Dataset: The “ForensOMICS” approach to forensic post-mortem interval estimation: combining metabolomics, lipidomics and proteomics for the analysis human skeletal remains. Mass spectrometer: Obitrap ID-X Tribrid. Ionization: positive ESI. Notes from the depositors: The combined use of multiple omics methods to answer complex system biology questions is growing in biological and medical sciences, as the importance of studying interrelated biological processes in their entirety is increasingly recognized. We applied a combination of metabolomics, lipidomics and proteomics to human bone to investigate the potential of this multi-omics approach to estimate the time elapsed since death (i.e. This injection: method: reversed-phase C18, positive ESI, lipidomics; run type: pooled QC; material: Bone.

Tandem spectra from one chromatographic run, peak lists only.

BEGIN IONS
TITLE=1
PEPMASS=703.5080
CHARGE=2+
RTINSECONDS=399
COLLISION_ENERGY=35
131.0699 4
133.0857 44
147.3476 3
147.3563 6
147.3772 3
173.4541 3
173.4632 10
175.0961 3
177.1119 24
184.0731 100
199.1251 7
221.1382 14
229.6514 5
265.1638 3
283.1747 3
309.1907 3
341.3417 6
353.2172 7
385.3687 4
397.2448 5
686.5178 3
694.9930 5
695.4965 4
784.4908 3
811.4860 3
828.5149 4
873.5485 3
917.5820 3
960.5908 3
1004.6212 3
1080.7986 3
1081.8000 3
1124.8226 3
1125.8220 3
1168.8442 3
1212.8813 3
END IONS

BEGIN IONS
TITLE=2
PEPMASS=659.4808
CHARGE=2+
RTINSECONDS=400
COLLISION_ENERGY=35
119.2505 7
133.0855 79
134.0886 9
135.1848 8
173.4532 18
173.4626 100
177.1118 35
183.4940 9
199.1249 17
205.6555 9
221.1384 23
232.4759 9
232.9524 10
243.1516 11
249.3823 10
342.3428 12
355.3392 11
387.3021 10
484.6758 11
591.3588 11
625.8784 13
651.9673 12
673.9454 12
1267.5323 11
END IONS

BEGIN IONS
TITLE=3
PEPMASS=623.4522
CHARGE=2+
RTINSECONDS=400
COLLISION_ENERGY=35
113.0597 8
117.0909 16
119.7696 8
123.8693 7
133.0857 100
157.6838 12
167.7630 10
173.4558 65
173.4654 49
175.0965 9
177.1119 63
199.1249 19
221.1378 34
226.3498 11
243.1523 13
309.1903 12
313.3096 19
357.3362 18
363.8187 11
380.2483 12
673.1754 13
740.4655 20
784.4924 12
829.5148 12
1052.7625 17
END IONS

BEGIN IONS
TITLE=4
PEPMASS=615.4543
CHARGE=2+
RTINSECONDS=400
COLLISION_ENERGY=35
113.7498 4
117.0907 14
118.9277 6
119.3928 5
124.0804 6
128.0565 6
131.0700 8
132.8737 5
133.0856 100
134.0889 7
134.5852 5
142.2574 5
149.4109 6
150.6706 5
153.5355 5
155.4425 5
159.5828 6
159.9593 5
164.0430 6
173.4575 65
173.4665 14
177.1117 39
199.1255 11
221.1378 15
221.6390 8
242.9926 7
243.1512 12
398.6487 8
514.0407 8
784.4913 11
1036.7747 8
END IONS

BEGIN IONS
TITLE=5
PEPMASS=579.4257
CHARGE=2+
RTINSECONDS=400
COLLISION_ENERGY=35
108.4921 5
117.0907 11
118.0578 5
133.0857 100
134.2493 6
143.9292 5
147.3336 5
147.3435 12
147.3533 20
147.3634 14
147.3726 10
173.4580 46
175.0961 9
177.1117 65
178.1153 8
199.1252 19
212.6909 8
221.1377 32
254.9998 8
283.1739 8
309.1902 10
313.3102 19
357.3375 9
363.1376 7
450.2733 13
561.0572 9
570.9120 10
635.3807 9
652.4098 15
679.4113 24
696.4378 15
723.4353 13
740.4633 15
789.3080 10
828.5126 14
964.7196 11
END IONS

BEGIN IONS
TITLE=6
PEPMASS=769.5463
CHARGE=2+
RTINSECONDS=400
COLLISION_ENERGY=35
131.0700 12
133.0856 100
134.0891 6
173.4604 42
175.0960 7
177.1118 38
178.1151 6
199.1247 14
221.1380 19
243.1515 5
265.1637 5
283.1747 11
309.1888 6
341.3415 10
342.3450 5
353.2167 5
371.2268 5
385.3697 5
479.3375 5
761.0337 5
761.5380 6
769.5478 17
872.5409 5
916.5656 5
960.5894 8
961.6030 6
1004.6159 9
1048.6416 9
1080.7906 5
1093.6770 5
1169.8573 5
1212.8597 6
1213.8904 6
1256.9011 9
1257.9034 6
1300.9309 6
END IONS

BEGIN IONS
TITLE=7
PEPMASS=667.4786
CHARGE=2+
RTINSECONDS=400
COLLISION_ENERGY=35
131.0700 7
133.0856 100
155.0989 4
161.1170 6
173.4617 30
175.0964 5
177.1118 48
199.1250 9
207.6383 6
221.1380 27
229.6516 5
265.1638 8
283.1743 8
309.1906 6
313.3096 14
353.2171 9
357.3362 8
658.9668 5
659.4675 10
667.4805 5
723.4410 5
784.4851 6
828.5126 8
872.5412 7
873.5416 4
916.5633 9
920.6853 6
960.5940 8
964.7129 5
1008.7330 6
1009.7415 5
1052.7615 8
1053.7676 5
1096.7990 5
1140.8129 10
1141.8202 7
END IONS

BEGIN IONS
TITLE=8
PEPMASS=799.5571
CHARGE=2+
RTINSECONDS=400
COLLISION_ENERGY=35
133.0856 100
161.1168 9
173.4608 52
177.1119 44
199.1248 11
221.1380 22
227.1277 15
228.1320 7
243.1511 10
265.1634 8
283.1753 7
309.1914 8
313.3095 13
353.2172 10
357.3367 14
467.3732 23
468.3758 30
483.3686 13
484.3715 24
491.3745 9
492.3761 19
507.3676 16
508.3708 28
576.5043 20
592.5029 12
746.5993 13
753.5612 14
791.0406 10
791.5439 10
792.0463 7
960.5908 11
1005.6245 7
1048.6470 6
1225.7592 6
1273.8964 7
1404.9751 10
END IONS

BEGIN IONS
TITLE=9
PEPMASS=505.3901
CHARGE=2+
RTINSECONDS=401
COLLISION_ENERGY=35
102.0670 8
111.1167 5
117.0906 8
124.0803 6
131.0699 5
133.0855 100
134.0889 5
147.3545 10
147.3643 6
155.0986 8
173.4580 19
175.0959 6
177.1117 58
199.1250 12
199.6268 8
221.1378 22
229.6512 4
239.1480 4
243.1511 9
265.1641 7
283.1747 5
309.1905 8
341.3409 8
359.1032 4
362.2220 30
362.7240 7
459.2786 9
503.3061 10
547.3328 15
564.3602 4
591.3567 11
608.3854 7
635.3822 10
652.4125 4
772.6106 4
816.6354 4
END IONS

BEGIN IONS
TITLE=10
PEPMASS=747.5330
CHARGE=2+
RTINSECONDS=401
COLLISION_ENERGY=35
131.0699 7
133.0857 79
134.0890 5
143.3230 6
161.7005 6
173.4599 100
175.0966 6
177.1120 47
178.1143 6
178.7270 6
207.6380 6
219.1052 7
221.1379 30
243.1511 6
309.1900 7
341.3416 18
385.3682 11
730.5410 8
739.0223 8
872.5388 7
913.7862 8
943.5594 11
960.5980 9
968.5938 7
1005.6228 10
1139.0531 7
1168.8450 12
1301.9147 11
1401.2639 8
1417.0164 7
END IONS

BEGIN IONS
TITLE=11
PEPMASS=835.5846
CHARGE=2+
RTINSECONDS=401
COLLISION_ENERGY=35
156.1196 10
158.0297 10
158.8754 9
158.8823 10
168.1418 9
173.4585 100
177.1115 36
187.6241 10
188.1366 12
221.1377 32
244.6688 12
261.2213 12
265.1643 15
270.7797 11
309.1908 12
311.6946 13
341.3427 12
404.7352 13
493.3885 20
608.3885 13
640.4232 14
679.6068 12
773.7870 12
800.9748 13
801.6212 13
882.0559 13
1114.6116 13
END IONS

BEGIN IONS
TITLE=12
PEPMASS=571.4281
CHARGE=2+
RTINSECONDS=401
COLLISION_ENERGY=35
117.0908 9
131.0699 12
133.0856 100
134.0891 16
147.3308 7
147.3407 7
147.3506 10
147.3610 22
147.3701 10
147.3803 10
155.0988 8
157.8658 7
158.1901 7
173.4582 42
177.1038 8
177.1118 63
178.1152 11
199.1248 13
199.6266 9
221.1381 19
239.1484 8
243.1512 9
261.2379 8
265.1639 10
291.2034 8
327.2010 7
341.3424 9
372.2301 8
428.7655 10
498.0666 8
503.0844 7
555.4359 18
563.9200 14
652.4088 8
653.4127 9
680.4120 12
END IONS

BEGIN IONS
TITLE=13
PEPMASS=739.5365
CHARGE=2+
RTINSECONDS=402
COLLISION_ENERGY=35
132.6599 8
133.0854 31
137.8472 8
139.3156 7
142.2538 8
143.4447 7
145.2462 9
146.1435 9
152.5547 8
166.6641 8
169.7694 10
173.4573 100
173.4667 29
177.1115 27
190.0410 9
221.1377 12
289.1905 11
333.4583 10
383.3310 56
384.3340 48
425.5085 10
891.4366 15
972.9764 11
998.4395 13
1273.4382 17
1327.0941 13
1432.9930 16
1434.0037 35
END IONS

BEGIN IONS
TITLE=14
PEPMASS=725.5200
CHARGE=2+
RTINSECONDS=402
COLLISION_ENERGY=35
133.0856 100
134.0890 7
161.1168 8
173.4596 78
175.0959 7
177.1117 61
199.1249 16
221.1380 31
229.6506 9
243.1511 9
265.1641 8
283.1740 7
309.1902 12
341.3406 18
353.2169 11
385.3683 11
397.2433 6
717.0067 9
717.5096 8
725.5164 9
828.5099 11
872.5414 10
916.5598 8
921.5693 6
960.6005 11
992.7450 6
1004.6135 9
1049.6449 10
1075.1776 7
1080.7998 10
1081.8094 9
1125.8300 9
1168.8436 9
1169.8486 11
1212.8737 12
1373.4323 6
END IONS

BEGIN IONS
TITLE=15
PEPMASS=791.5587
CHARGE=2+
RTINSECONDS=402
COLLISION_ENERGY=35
133.0856 100
134.0892 6
147.3383 8
147.3479 10
147.3583 19
147.3673 9
147.3783 6
151.4104 4
155.0728 5
157.8993 4
164.2644 5
171.1565 5
173.4569 26
173.4660 12
175.0960 8
177.1117 52
190.9730 5
199.1252 6
218.4054 4
221.1378 30
229.6517 5
243.1518 9
265.1637 9
283.1740 7
286.0421 5
309.1907 7
341.3412 10
353.2169 9
385.3699 6
509.4566 6
694.3511 6
783.5472 11
951.9987 6
1004.6206 9
1048.6326 7
1212.8765 8
END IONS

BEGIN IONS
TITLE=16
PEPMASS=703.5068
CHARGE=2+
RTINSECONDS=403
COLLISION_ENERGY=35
133.0856 73
161.1174 6
173.4545 15
173.4640 30
175.0962 6
177.1117 37
184.0730 100
199.1251 10
221.1381 28
229.6515 5
243.1510 5
265.1643 7
283.1747 5
309.1901 7
341.3413 10
355.7916 7
385.3694 12
522.1838 5
686.5117 6
695.4960 10
703.5035 7
740.4655 7
872.5403 6
873.5431 6
875.0312 5
917.5665 8
943.5608 5
960.5948 6
1004.6181 8
1080.7958 8
1124.8168 9
1168.8470 7
1169.8541 7
1212.8862 6
1213.8628 6
1256.9025 5
END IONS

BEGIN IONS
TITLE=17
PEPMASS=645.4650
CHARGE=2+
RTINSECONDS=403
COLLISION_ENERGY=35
117.0907 15
133.0856 100
134.0891 13
147.3436 8
147.3536 18
147.3644 15
147.3739 8
147.3829 5
161.1170 6
173.4543 12
173.4633 31
175.0963 8
177.1118 50
178.1155 7
199.6270 6
209.3341 6
221.1378 23
221.6390 8
252.2682 6
264.2682 36
283.1754 6
304.3914 6
313.3106 10
314.3132 8
357.3360 7
358.3389 6
401.3997 6
459.2822 9
528.8573 6
628.6038 14
637.4530 9
768.4658 6
788.4807 6
1053.7769 7
1099.4216 8
1141.8237 6
END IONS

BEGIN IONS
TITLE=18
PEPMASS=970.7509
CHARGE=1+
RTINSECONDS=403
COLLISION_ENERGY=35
108.0863 32
109.1010 49
114.0628 27
119.0855 33
130.0731 30
135.1776 31
149.1316 33
205.0391 40
277.2160 100
308.2461 37
308.7368 37
414.7757 39
483.3618 40
548.5646 47
572.3000 39
589.4818 63
599.4247 49
609.4510 73
613.4844 73
615.4939 74
627.4594 78
629.4776 53
631.4915 57
674.5024 45
690.5010 65
809.2385 49
814.3586 45
891.7094 78
END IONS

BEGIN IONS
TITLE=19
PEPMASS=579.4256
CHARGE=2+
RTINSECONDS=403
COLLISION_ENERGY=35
108.9636 4
110.1917 4
117.0906 9
124.0806 6
125.8026 4
131.0701 8
133.0856 100
142.8653 5
149.3765 6
155.0989 8
173.4557 40
173.4654 36
177.1118 48
199.1246 17
221.1380 44
243.1503 14
265.1639 14
283.1737 8
299.0600 9
303.0645 7
313.3102 13
339.4174 7
399.2316 6
652.4117 13
679.4064 11
706.5852 8
767.4637 8
832.6375 8
876.6613 13
920.6880 8
END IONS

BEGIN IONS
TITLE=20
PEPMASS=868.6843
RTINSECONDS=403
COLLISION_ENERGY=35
93.0694 48
95.0852 53
102.0759 43
115.9757 56
121.1005 63
136.1070 59
237.0873 79
253.8304 75
273.3379 68
340.1910 93
479.3052 100
618.9568 92
702.4225 74
795.4261 98
END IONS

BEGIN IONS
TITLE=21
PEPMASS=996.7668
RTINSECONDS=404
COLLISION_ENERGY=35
98.9986 24
101.1292 24
105.0693 36
108.0662 26
109.1010 80
111.9940 26
121.1008 47
133.0858 41
135.1164 46
155.8007 34
251.9391 40
259.0162 34
273.1852 34
275.1995 54
293.2096 46
304.8609 37
323.1865 36
378.1414 51
465.3694 39
633.9142 40
693.0941 55
996.7573 100
END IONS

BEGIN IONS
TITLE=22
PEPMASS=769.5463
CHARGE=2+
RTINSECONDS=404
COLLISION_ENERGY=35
133.0856 100
134.0892 8
155.0986 6
161.1171 9
173.4543 15
173.4635 49
175.0959 9
177.1118 40
199.1248 8
201.9320 5
221.1382 15
250.9443 6
251.6649 7
265.1642 10
273.6791 6
275.9628 6
283.1748 6
309.1894 8
341.3412 15
342.3445 7
353.2186 6
378.5775 5
385.3672 9
403.0742 6
660.5432 6
712.3584 7
762.0407 6
769.5457 25
855.5101 7
936.8224 7
961.5883 10
1075.6478 7
1120.7069 5
1136.6931 8
1213.8704 9
1300.9246 9
END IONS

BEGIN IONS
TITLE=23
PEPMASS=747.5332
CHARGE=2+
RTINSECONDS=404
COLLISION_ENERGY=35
131.0703 6
133.0856 100
134.0891 8
173.4564 24
173.4660 10
175.0965 5
177.1118 46
199.1245 9
207.6386 5
219.1221 4
221.1380 22
251.6636 7
265.1648 5
283.1746 9
297.3152 4
309.1901 5
341.3409 17
385.3680 9
409.8437 4
547.3334 5
739.0139 6
739.5204 12
747.5397 14
828.5171 5
960.5929 7
988.5923 4
1048.6442 7
1049.6560 5
1080.7959 6
1124.8204 6
1125.8218 5
1168.8519 7
1169.8589 5
1213.8761 10
1257.9066 7
1301.9326 7
END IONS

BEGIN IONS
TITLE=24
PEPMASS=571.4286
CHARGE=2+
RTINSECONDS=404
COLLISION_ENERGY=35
117.0907 11
131.0699 10
133.0856 100
134.0887 7
155.0986 4
173.4594 67
177.1118 40
177.1683 5
178.4131 5
181.3736 5
198.1270 4
199.1253 15
220.9085 6
221.1380 27
265.1647 13
341.3416 12
353.2177 9
371.2286 9
372.2305 11
384.2348 7
385.3673 9
428.2605 16
428.7660 6
450.4906 7
489.3788 5
554.4359 8
591.3592 7
635.3855 10
659.3508 6
679.4081 13
696.4401 9
706.9207 6
759.7990 6
904.6959 9
948.7222 7
1004.4301 7
END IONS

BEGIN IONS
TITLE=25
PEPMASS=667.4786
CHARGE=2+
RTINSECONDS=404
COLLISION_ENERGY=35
131.0700 6
133.0856 100
147.3460 7
147.3553 18
147.3652 9
147.3752 8
173.4556 16
173.4652 17
175.0963 7
177.1117 56
191.4059 5
199.1252 7
221.1383 19
265.1646 9
283.1743 8
288.1410 5
289.2368 6
313.3101 15
347.2733 5
353.2186 6
357.3370 15
397.2433 6
511.7617 5
547.3368 6
784.4932 8
828.5159 8
872.5389 7
916.5696 8
960.5939 9
964.7111 6
1005.6263 7
1008.7335 9
1096.7922 6
1097.7920 8
1141.8162 11
1312.3154 6
END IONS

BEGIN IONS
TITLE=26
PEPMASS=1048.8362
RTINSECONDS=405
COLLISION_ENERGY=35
102.8760 39
128.9291 52
133.0855 100
139.8610 51
144.8149 57
202.1899 56
293.2111 89
365.9150 63
622.4048 62
631.4907 88
745.0215 79
END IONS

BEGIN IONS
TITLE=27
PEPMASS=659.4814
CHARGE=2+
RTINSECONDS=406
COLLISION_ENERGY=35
117.0907 15
133.0856 100
134.0885 6
147.3522 9
147.3628 12
173.4619 27
175.0962 7
177.1118 52
199.1250 17
221.1380 33
229.6514 9
243.1508 8
265.1646 8
283.1741 8
309.1906 7
341.3419 8
353.2168 10
385.3687 14
397.2425 7
642.4869 6
650.9650 8
651.4706 6
740.4641 6
767.4617 6
784.4896 6
811.4889 7
828.5115 12
855.5195 6
905.6972 6
916.5682 7
960.5953 8
992.7416 9
1036.7662 10
1037.7688 7
1124.8217 6
1169.8528 6
END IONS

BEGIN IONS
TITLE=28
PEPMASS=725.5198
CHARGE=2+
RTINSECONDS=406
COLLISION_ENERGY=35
133.0855 100
149.7555 7
160.0600 10
173.4568 85
173.4661 29
177.1117 48
185.3115 8
199.1255 11
207.6388 14
221.1384 18
243.1504 14
258.2822 10
287.6090 9
310.7981 10
341.3401 11
357.4550 9
359.3234 9
394.6928 9
648.8515 10
669.2032 11
777.6870 12
1123.6947 12
1302.0923 11
END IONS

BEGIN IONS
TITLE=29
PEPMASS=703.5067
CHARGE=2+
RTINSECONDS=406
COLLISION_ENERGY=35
133.0856 100
161.1169 6
170.3692 6
173.4613 65
177.1118 56
184.0730 81
199.1252 14
221.1381 32
243.1508 14
264.5710 6
265.1641 14
277.8488 6
283.1759 6
297.3144 7
309.1910 14
341.3414 18
353.2176 11
379.6079 6
385.3683 11
397.2440 6
595.4151 6
686.5126 9
695.4908 20
696.4458 7
703.5169 9
707.3430 6
872.5378 8
873.5431 9
916.5677 10
961.5953 9
1019.7434 7
1080.7917 11
1125.8303 12
1168.8448 8
1241.5387 6
1256.8949 6
END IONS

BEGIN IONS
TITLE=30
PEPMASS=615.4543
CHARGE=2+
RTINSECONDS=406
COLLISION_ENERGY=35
116.2157 6
117.0907 15
133.0856 100
133.8390 8
136.1078 9
147.3171 8
147.3257 8
147.3359 8
147.3446 13
147.3547 33
147.3644 19
147.3757 11
147.3864 8
147.5325 7
173.4601 74
177.1117 49
199.1245 8
221.1383 26
265.1648 15
274.4233 9
285.9000 10
301.0428 12
335.3553 10
353.2169 13
358.4218 9
398.8121 10
408.8364 11
514.2614 10
740.4648 18
828.5191 12
883.1016 11
END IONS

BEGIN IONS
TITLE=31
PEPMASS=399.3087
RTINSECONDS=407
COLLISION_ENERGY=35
66.0531 7
129.0541 10
173.1395 7
296.2940 18
318.3141 7
399.3081 100
END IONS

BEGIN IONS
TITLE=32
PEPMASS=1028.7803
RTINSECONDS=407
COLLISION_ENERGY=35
100.8984 4
101.9872 3
105.0698 4
114.0061 3
123.9958 5
140.0102 4
174.8268 5
288.2569 5
311.9756 6
370.9898 6
585.6189 6
671.7520 6
804.1490 6
1018.7524 5
1028.7776 100
END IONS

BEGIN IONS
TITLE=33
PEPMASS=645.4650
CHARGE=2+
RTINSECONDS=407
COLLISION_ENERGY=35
117.0907 13
131.0701 8
133.0856 100
147.3447 8
147.3548 18
147.3642 20
147.3740 11
147.3833 9
161.1174 7
163.7949 7
173.4543 12
173.4633 40
177.1119 56
186.2848 7
221.1380 31
229.6516 7
243.1511 12
264.2679 25
265.1649 9
292.2730 9
305.0940 8
313.3102 17
353.2171 12
357.3366 9
375.9661 9
516.1062 9
628.6063 11
637.4567 15
696.4349 11
916.5671 10
920.6921 9
921.6869 11
1008.7328 13
1052.7632 11
1096.7787 12
1176.7861 8
END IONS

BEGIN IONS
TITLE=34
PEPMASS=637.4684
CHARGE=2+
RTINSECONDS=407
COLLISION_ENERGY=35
117.0906 15
123.3923 4
126.3738 5
130.5457 5
133.0856 100
134.0890 9
143.5568 5
145.6740 6
151.5897 5
155.0989 8
158.0326 5
163.3205 5
173.4563 48
173.4659 20
177.1118 39
199.1247 14
221.1383 15
245.7340 6
306.2535 6
341.3414 8
367.6743 7
390.4055 6
393.2914 6
401.6447 6
435.7205 6
449.7708 6
475.9966 6
494.3030 6
620.7490 7
688.3967 7
688.4713 7
696.4366 8
781.0578 7
1243.7700 7
END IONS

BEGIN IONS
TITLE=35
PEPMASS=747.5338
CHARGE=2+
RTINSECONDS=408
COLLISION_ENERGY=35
133.0856 82
164.8062 7
173.4620 100
177.1117 37
183.5065 7
197.2601 7
199.1251 9
221.1379 10
229.6517 9
256.5181 8
341.3415 13
367.5478 9
524.7651 9
687.6976 8
739.0206 9
779.2122 8
901.9888 9
903.9460 9
916.5665 10
973.2751 9
1093.6896 10
1300.9028 10
END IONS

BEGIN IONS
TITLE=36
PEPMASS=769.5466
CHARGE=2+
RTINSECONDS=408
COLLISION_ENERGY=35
131.0698 8
133.0856 100
147.3556 22
147.3660 14
147.3760 10
173.4583 48
175.0960 13
177.1119 48
178.1156 8
207.6383 9
221.1376 29
229.6517 9
242.4888 8
265.1646 14
341.3410 11
353.2164 9
353.5755 7
359.2861 8
367.6044 8
385.3683 15
397.2419 9
403.6302 7
544.8002 8
761.5380 11
769.5437 28
784.4886 9
853.5541 8
872.5483 9
874.9398 8
947.7247 8
1007.7255 8
1031.6125 9
1092.6775 10
1125.8129 9
1168.8485 10
1212.8772 14
END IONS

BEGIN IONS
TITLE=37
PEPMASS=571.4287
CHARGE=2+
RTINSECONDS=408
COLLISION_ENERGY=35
117.0908 11
131.0700 7
133.0856 100
134.0892 8
173.4574 24
173.4666 5
177.1118 46
178.1155 4
199.1248 14
221.1380 24
222.1415 4
229.6509 5
239.1491 5
243.1510 7
265.1640 6
283.1752 5
309.1906 5
341.3414 13
371.2276 9
372.2315 7
428.2607 12
554.4345 25
564.3578 6
591.3589 10
635.3848 12
652.4114 7
679.4096 8
696.4379 5
740.4617 8
741.4649 4
860.6651 7
904.6907 10
905.6979 6
948.7182 5
949.7263 5
992.7428 7
END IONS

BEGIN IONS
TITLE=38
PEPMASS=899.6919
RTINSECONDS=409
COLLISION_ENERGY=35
95.0854 4
136.9828 5
145.9602 5
244.1394 6
273.2140 6
398.4737 8
399.8232 6
408.4633 8
562.5876 7
786.1334 6
899.6902 100
END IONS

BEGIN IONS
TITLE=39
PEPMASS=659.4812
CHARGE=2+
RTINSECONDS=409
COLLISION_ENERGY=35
117.0907 18
131.0699 6
133.0856 100
161.1170 7
173.4612 64
175.0963 9
177.1118 50
199.1250 18
221.1378 27
221.6402 9
229.6517 9
243.1507 6
265.1638 11
283.1744 10
309.1905 6
327.1999 5
341.3413 16
353.2177 10
385.3688 11
397.2417 7
576.4236 6
642.4854 12
651.4694 8
723.4380 7
740.4634 6
767.4609 7
768.4659 6
784.4898 11
872.5412 7
916.5679 9
960.5952 6
992.7410 6
1036.7600 9
1037.7777 9
1080.8007 6
1081.8002 7
END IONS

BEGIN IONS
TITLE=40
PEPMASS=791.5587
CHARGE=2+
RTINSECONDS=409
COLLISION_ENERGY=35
133.0856 100
147.3392 8
147.3489 10
147.3590 21
147.3686 8
147.3779 6
150.2884 5
173.4589 48
177.1118 64
199.1249 12
221.1380 37
229.6517 6
230.2333 6
233.4050 6
242.2842 6
242.5416 6
243.0955 6
243.1508 7
251.6653 7
259.0571 6
265.1636 12
309.1904 11
341.3413 17
342.3438 9
353.2177 9
385.3673 17
510.5896 8
728.6796 7
774.5665 10
782.9008 8
783.5485 21
838.0049 8
1004.6115 9
1048.6466 11
1181.7284 9
1220.7343 7
END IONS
